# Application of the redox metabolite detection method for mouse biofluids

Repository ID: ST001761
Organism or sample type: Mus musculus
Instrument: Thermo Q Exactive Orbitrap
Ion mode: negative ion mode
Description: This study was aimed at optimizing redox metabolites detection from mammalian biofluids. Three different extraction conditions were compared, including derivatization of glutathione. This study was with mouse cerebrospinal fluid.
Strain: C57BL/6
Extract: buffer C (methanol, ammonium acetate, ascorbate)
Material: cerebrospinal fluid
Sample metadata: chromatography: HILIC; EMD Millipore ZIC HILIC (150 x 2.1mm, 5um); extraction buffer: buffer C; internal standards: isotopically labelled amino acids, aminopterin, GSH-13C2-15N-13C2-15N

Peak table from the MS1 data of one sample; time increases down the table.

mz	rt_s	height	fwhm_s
177.029	865	2.3e4	8
309.174	865	1.8e4	5
148.033	865	1.7e4	8
336.899	865	1.7e4	8
134.047	867	3.2e4	8
137.967	867	1.9e4	21
163.077	867	1.8e4	15
109.029	867	1.8e4	8
364.991	868	4.9e4	5
306.985	868	4.9e4	9
151.077	868	2.2e4	52
130.051	868	2.2e4	17
187.061	868	2.0e4	29
173.118	868	2.0e4	11
113.036	868	1.7e4	20
111.028	870	2.0e4	24
139.015	870	1.6e4	15
255.900	870	1.6e4	11
320.896	871	3.8e4	58
134.047	871	2.5e4	8
125.061	871	1.9e4	9
410.825	871	1.8e4	6
251.016	873	3.6e4	15
332.062	873	3.4e4	3
313.004	873	2.0e4	4
340.204	873	1.9e4	29
234.945	873	1.9e4	8
251.165	873	1.9e4	8
156.953	873	1.9e4	33
74.994	874	4.5e4	297
96.977	876	7.3e4	8
158.976	876	2.6e4	62
166.023	876	2.0e4	30
254.015	876	1.8e4	12
196.936	876	1.8e4	38
249.171	876	1.8e4	16
122.968	877	1.4e5	45
232.937	877	2.3e4	6
142.981	877	1.7e4	23
119.035	877	1.7e4	12
